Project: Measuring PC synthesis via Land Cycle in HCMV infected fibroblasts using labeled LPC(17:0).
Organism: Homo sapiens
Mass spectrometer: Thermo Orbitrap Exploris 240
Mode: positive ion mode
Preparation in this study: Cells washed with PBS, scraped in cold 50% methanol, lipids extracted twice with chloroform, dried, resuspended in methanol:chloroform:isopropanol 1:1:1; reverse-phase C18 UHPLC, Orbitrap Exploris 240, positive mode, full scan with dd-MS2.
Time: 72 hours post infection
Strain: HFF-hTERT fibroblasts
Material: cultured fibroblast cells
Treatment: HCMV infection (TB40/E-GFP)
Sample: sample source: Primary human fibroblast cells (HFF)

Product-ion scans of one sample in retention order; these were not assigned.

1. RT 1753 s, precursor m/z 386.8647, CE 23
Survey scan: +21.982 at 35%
66.0137	56
152.8792	53
202.0658	100
315.0203	59
355.0718	93

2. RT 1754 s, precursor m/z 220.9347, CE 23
50.9828	19
90.9765	100
120.9819	21
193.1223	28
202.0656	32
213.0882	21

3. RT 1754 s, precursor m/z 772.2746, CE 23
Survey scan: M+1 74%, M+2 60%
88.9781	100
244.9251	65
250.0255	61
565.0827	60

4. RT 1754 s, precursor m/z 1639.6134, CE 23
167.6593	80
284.3497	80
308.8226	78
394.9235	83
535.3881	76
741.8914	79
796.6001	99
966.6222	80
977.3797	83
1127.7822	100

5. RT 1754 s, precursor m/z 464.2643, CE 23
58.9221	85
138.9951	96
177.8231	88
249.9186	94
367.6986	100

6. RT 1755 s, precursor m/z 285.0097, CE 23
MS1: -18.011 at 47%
89.9170	100
117.9890	91
125.9212	96
196.0137	96
232.1235	100

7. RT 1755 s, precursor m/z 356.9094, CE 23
70.9525	30
73.0467	30
79.9368	26
82.1044	27
91.0575	31
132.1071	26
228.0222	24
231.2610	27
268.8162	24
287.0072	100
354.3072	31

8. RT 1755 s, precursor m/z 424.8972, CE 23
72.9943	83
87.0356	100
131.0178	94
275.8077	83
356.4102	87
379.3556	96
382.0720	84
408.8674	95

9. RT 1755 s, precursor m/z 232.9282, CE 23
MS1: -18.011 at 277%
99.1186	100
150.9570	87
171.1798	97

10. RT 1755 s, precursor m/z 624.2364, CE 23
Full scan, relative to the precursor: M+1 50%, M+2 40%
150.8503	92
239.0952	100
353.1767	74
500.0243	81
552.7047	95

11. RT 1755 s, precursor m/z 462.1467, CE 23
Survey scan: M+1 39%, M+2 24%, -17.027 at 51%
68.8838	93
94.1652	97
96.9148	84
122.6630	88
130.4849	100
132.4790	87
142.7226	92
152.4272	99
215.0359	94
300.4351	89

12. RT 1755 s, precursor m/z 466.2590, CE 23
57.0681	92
149.0546	90
211.0504	92
399.8798	100
